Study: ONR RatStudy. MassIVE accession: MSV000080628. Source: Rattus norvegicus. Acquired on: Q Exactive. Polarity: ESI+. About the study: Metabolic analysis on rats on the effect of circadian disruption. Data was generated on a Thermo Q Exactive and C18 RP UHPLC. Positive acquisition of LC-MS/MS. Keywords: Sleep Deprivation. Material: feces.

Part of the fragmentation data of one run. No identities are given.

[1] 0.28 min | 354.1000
85.0285 = 3%, 114.1027 = 2%, 155.0284 = 3%, 156.0362 = 3%, 183.0414 = 4%, 191.0387 = 3%, 192.0466 = 9%, 197.0387 = 2%, 201.0521 = 3%, 206.0445 = 3%, 213.0519 = 3%, 219.0521 = 5%, 228.0574 = 100%, 237.0625 = 11%, 242.0546 = 2%, 264.0678 = 3%, 273.0727 = 10%, 354.0997 = 23%

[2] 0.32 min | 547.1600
85.0286 = 5%, 98.9752 = 4%, 130.0498 = 4%, 130.0863 = 4%, 148.0604 = 16%, 158.9967 = 7%, 173.0121 = 9%, 185.0121 = 10%, 191.0226 = 5%, 203.0226 = 7%, 221.0335 = 7%, 228.0575 = 6%, 251.0435 = 6%, 293.0538 = 79%, 294.0566 = 7%, 311.0643 = 100%, 312.0676 = 10%, 547.1545 = 27%

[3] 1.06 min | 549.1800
75.0440 = 7%, 89.0761 = 6%, 129.1017 = 7%, 438.9026 = 9%, 549.1799 = 100%

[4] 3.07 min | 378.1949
81.0700 = 1%, 95.0855 = 1%, 97.1012 = 2%, 110.0713 = 2%, 119.0856 = 2%, 133.1012 = 9%, 145.1011 = 4%, 156.0770 = 3%, 159.1169 = 4%, 215.1797 = 100%, 216.1830 = 19%, 261.1848 = 5%, 297.1513 = 18%, 298.1546 = 4%, 341.2148 = 1%, 343.1577 = 6%, 359.2249 = 1%, 361.1082 = 2%

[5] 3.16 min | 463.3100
70.0655 = 67%, 81.0700 = 92%, 86.0967 = 69%, 93.0701 = 61%, 95.0856 = 100%, 99.0804 = 58%, 105.0702 = 46%, 107.0854 = 67%, 109.1012 = 84%, 119.0854 = 48%, 121.1012 = 81%, 133.1011 = 59%, 145.1011 = 52%, 171.1165 = 53%, 180.1022 = 80%, 409.2718 = 72%, 427.2815 = 94%, 445.2954 = 89%

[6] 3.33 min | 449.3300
69.0704 = 38%, 81.0701 = 74%, 86.0966 = 96%, 93.0699 = 55%, 95.0856 = 73%, 99.0804 = 43%, 107.0855 = 58%, 109.1013 = 100%, 119.0855 = 43%, 121.1013 = 64%, 133.1012 = 47%, 135.1167 = 36%, 145.1012 = 45%, 159.1170 = 59%, 171.1167 = 38%, 377.2850 = 41%, 395.2961 = 87%, 413.3077 = 70%

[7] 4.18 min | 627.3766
83.0856 = 2%, 122.0963 = 2%, 126.0912 = 5%, 150.0914 = 14%, 166.0862 = 1%, 180.1021 = 6%, 192.1018 = 70%, 193.1053 = 7%, 210.1125 = 100%, 211.1159 = 11%, 277.1399 = 2%, 335.1962 = 43%, 336.1992 = 8%

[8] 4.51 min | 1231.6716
180.1020 = 2%, 224.0596 = 11%, 242.0704 = 3%, 254.0699 = 2%, 331.1322 = 14%, 332.1359 = 2%, 343.1346 = 2%, 349.1438 = 100%, 350.1469 = 11%, 361.1432 = 3%, 367.1542 = 26%, 368.1577 = 3%, 372.1596 = 2%, 385.1436 = 9%, 456.2174 = 8%, 510.2274 = 12%, 511.2308 = 2%, 635.3126 = 6%

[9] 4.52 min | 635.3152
164.0477 = 5%, 180.1020 = 16%, 224.0596 = 19%, 242.0695 = 4%, 331.1364 = 21%, 332.1407 = 5%, 343.1410 = 12%, 349.1437 = 100%, 350.1468 = 14%, 361.1435 = 4%, 367.1544 = 26%, 368.1587 = 5%, 385.1442 = 7%, 456.2176 = 10%, 462.3206 = 5%, 510.2276 = 17%, 511.2315 = 5%, 635.3153 = 7%

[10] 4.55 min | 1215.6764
148.0733 = 19%, 184.0734 = 2%, 202.0838 = 78%, 203.0872 = 5%, 283.1764 = 1%, 315.1672 = 100%, 316.1710 = 11%, 327.1675 = 22%, 328.1706 = 3%, 413.2358 = 4%, 431.2469 = 6%, 432.2498 = 1%, 449.2580 = 3%, 465.2529 = 1%, 467.2644 = 1%, 619.3467 = 16%, 620.3502 = 4%

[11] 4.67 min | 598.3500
59.0496 = 3%, 59.0608 = 1%, 121.1013 = 1%, 126.0914 = 2%, 162.0550 = 24%, 163.0582 = 2%, 168.1018 = 1%, 180.1019 = 100%, 181.1054 = 18%, 190.0497 = 8%, 208.0605 = 21%, 304.1722 = 2%, 305.1853 = 8%, 306.1873 = 1%

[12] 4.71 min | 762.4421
55.0549 = 3%, 83.0857 = 6%, 122.0963 = 2%, 126.0913 = 7%, 134.0965 = 4%, 166.0866 = 13%, 178.0865 = 2%, 180.1019 = 92%, 181.1056 = 8%, 305.1861 = 5%, 344.1719 = 5%, 345.1810 = 44%, 346.1841 = 7%, 355.2634 = 2%, 413.2681 = 2%, 431.2452 = 2%, 470.2649 = 100%, 471.2680 = 24%

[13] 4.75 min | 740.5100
145.1013 = 15%, 147.1170 = 3%, 149.1326 = 5%, 180.1021 = 7%, 199.1485 = 4%, 215.1792 = 4%, 309.2572 = 61%, 310.2593 = 12%, 337.2523 = 15%, 338.2565 = 4%, 349.1980 = 6%, 351.2143 = 11%, 355.2632 = 59%, 356.2664 = 13%, 373.2740 = 77%, 374.2784 = 18%, 391.2845 = 100%, 392.2880 = 26%

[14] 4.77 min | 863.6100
180.1023 = 2%, 413.2664 = 100%, 414.2698 = 25%, 471.3079 = 6%, 472.3140 = 5%, 473.3243 = 19%, 474.3272 = 4%

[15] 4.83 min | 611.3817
83.0855 = 2%, 126.0914 = 3%, 152.1073 = 1%, 180.1020 = 52%, 181.1054 = 5%, 194.1176 = 100%, 195.1211 = 10%, 285.2418 = 2%, 305.1847 = 4%, 319.2012 = 7%, 320.2022 = 1%

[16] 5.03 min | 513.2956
57.0721 = 4%, 83.0837 = 9%, 83.0893 = 4%, 95.0833 = 4%, 109.0989 = 4%, 126.0888 = 15%, 149.0936 = 4%, 180.0992 = 4%, 310.1796 = 11%, 328.1904 = 29%, 329.1938 = 5%, 341.3044 = 6%, 361.2357 = 6%, 370.2021 = 4%, 388.2123 = 100%, 389.2158 = 28%, 441.3379 = 6%, 495.3443 = 7%

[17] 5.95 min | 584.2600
211.0866 = 2%, 213.1022 = 1%, 224.1075 = 1%, 227.1182 = 5%, 269.1043 = 2%, 271.1076 = 3%, 271.1439 = 3%, 284.1145 = 1%, 285.1234 = 1%, 286.1310 = 24%, 287.1343 = 4%, 297.1233 = 2%, 298.1296 = 1%, 299.1387 = 100%, 300.1421 = 10%, 584.2624 = 3%

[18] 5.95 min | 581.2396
57.0705 = 4%, 71.0859 = 5%, 89.0599 = 10%, 133.0857 = 4%, 225.1032 = 6%, 241.0974 = 30%, 253.0972 = 29%, 281.2950 = 42%, 282.2788 = 100%, 283.1078 = 59%, 284.1115 = 6%, 295.1081 = 26%, 296.1107 = 4%, 297.1239 = 12%, 299.1396 = 20%, 299.3053 = 25%, 522.2267 = 3%, 537.5358 = 23%

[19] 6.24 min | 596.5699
67.0784 = 5%, 73.0703 = 5%, 110.8869 = 6%, 180.1020 = 33%, 231.0629 = 6%, 281.2958 = 15%, 282.2787 = 100%, 295.2726 = 26%, 296.2569 = 78%, 299.3046 = 11%, 310.3095 = 13%, 311.3114 = 6%, 325.2295 = 6%, 374.3920 = 7%, 551.5146 = 28%, 552.5148 = 13%

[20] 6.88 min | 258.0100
64.9782 = 2%, 80.9482 = 2%, 87.9771 = 100%, 88.9803 = 2%, 90.9767 = 15%, 104.0084 = 79%, 105.0036 = 9%, 116.9522 = 1%, 120.9876 = 3%, 125.1184 = 1%, 143.9455 = 2%, 147.0143 = 20%, 148.0096 = 5%, 155.9644 = 3%, 187.0608 = 1%, 189.0138 = 3%, 190.0202 = 26%

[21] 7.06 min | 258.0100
62.9823 = 1%, 80.9481 = 4%, 87.9772 = 100%, 90.9767 = 12%, 104.0084 = 68%, 105.0036 = 6%, 105.0113 = 1%, 120.9876 = 6%, 122.9830 = 2%, 124.0872 = 1%, 147.0143 = 14%, 148.0096 = 4%, 155.9644 = 2%, 190.0200 = 19%

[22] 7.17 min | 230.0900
82.0653 = 2%, 87.9771 = 18%, 90.9768 = 55%, 92.9809 = 2%, 104.0084 = 23%, 107.0604 = 9%, 118.9488 = 3%, 121.9727 = 2%, 135.0031 = 7%, 148.0870 = 51%, 149.0713 = 23%, 162.9979 = 100%, 165.9628 = 11%, 184.8899 = 6%, 188.1194 = 2%, 189.1139 = 30%, 190.0976 = 15%, 211.1266 = 12%

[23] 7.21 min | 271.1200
59.0609 = 4%, 64.9778 = 7%, 69.0449 = 4%, 90.9770 = 27%, 124.0870 = 14%, 135.0030 = 91%, 148.0866 = 23%, 149.0709 = 6%, 162.9981 = 70%, 184.8888 = 15%, 189.1133 = 5%, 213.1144 = 4%, 225.1101 = 4%, 229.1104 = 3%, 230.0897 = 4%, 230.1410 = 100%, 230.9856 = 5%, 231.1240 = 47%

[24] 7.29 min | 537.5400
64.9777 = 3%, 90.9768 = 3%, 91.0574 = 5%, 149.0455 = 3%, 167.0556 = 10%, 197.9618 = 2%, 264.2686 = 9%, 281.0477 = 3%, 281.2942 = 31%, 282.2786 = 100%, 283.2822 = 17%, 299.0612 = 23%, 299.3051 = 27%, 300.0624 = 8%, 301.0622 = 6%, 308.7588 = 3%, 415.0402 = 2%, 537.5385 = 4%

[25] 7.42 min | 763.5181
59.0609 = 35%, 60.0449 = 10%, 101.0711 = 100%, 102.0743 = 3%

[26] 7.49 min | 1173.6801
90.9769 = 100%, 132.8813 = 4%, 140.1617 = 5%, 149.0638 = 4%, 158.9641 = 83%, 223.9400 = 4%, 226.9518 = 90%, 445.2458 = 5%, 968.1285 = 6%

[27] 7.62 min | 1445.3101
90.9767 = 6%, 158.9645 = 10%, 226.9536 = 32%, 281.2945 = 41%, 282.2780 = 100%, 283.2826 = 19%, 299.3052 = 37%, 309.3252 = 29%, 310.3091 = 88%, 311.3141 = 18%, 326.3810 = 5%, 327.3368 = 27%, 432.8328 = 6%, 440.8102 = 5%, 565.5684 = 53%, 566.5688 = 20%, 688.2525 = 6%, 1123.0087 = 6%

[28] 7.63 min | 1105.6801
90.9768 = 100%, 158.9644 = 58%, 184.0251 = 11%, 226.0353 = 17%, 226.9520 = 37%, 497.2709 = 2%, 504.9549 = 1%, 931.3396 = 2%, 937.8495 = 2%

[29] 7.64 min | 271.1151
59.0609 = 2%, 64.9779 = 2%, 90.9767 = 6%, 124.0871 = 10%, 135.0029 = 42%, 143.1894 = 2%, 148.0869 = 9%, 149.0715 = 6%, 162.9980 = 23%, 184.8892 = 3%, 189.1133 = 6%, 213.1153 = 3%, 225.1112 = 3%, 230.1404 = 73%, 231.1243 = 34%, 255.1245 = 2%, 263.3220 = 2%, 271.1151 = 100%

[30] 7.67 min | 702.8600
73.0285 = 1%, 90.9768 = 48%, 124.8284 = 1%, 152.9684 = 1%, 158.9644 = 57%, 159.9691 = 1%, 226.9518 = 100%, 264.1479 = 1%, 294.9385 = 5%, 362.9261 = 15%

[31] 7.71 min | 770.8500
90.9768 = 42%, 158.9644 = 50%, 226.9519 = 100%, 227.9558 = 3%, 294.9390 = 3%, 362.9270 = 16%, 430.9139 = 7%

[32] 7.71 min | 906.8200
90.9768 = 31%, 158.9643 = 42%, 226.9520 = 100%, 227.9552 = 4%, 294.9390 = 3%, 362.9274 = 19%, 363.9357 = 1%, 430.9146 = 13%, 498.9023 = 1%, 808.4584 = 1%

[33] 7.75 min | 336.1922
84.9597 = 12%, 149.0713 = 20%, 204.8942 = 11%, 213.1142 = 20%, 230.8739 = 30%, 232.8704 = 15%, 248.8512 = 7%, 248.8821 = 7%, 254.1401 = 11%, 266.8665 = 10%, 270.8682 = 52%, 271.8691 = 11%, 272.8655 = 29%, 288.8787 = 35%, 289.8782 = 9%, 290.8764 = 26%, 319.1650 = 6%, 336.1932 = 100%

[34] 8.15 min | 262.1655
84.9598 = 39%, 90.9770 = 48%, 92.0914 = 7%, 105.0334 = 6%, 122.8892 = 6%, 149.0960 = 56%, 171.8522 = 6%, 237.9083 = 100%, 255.9190 = 12%
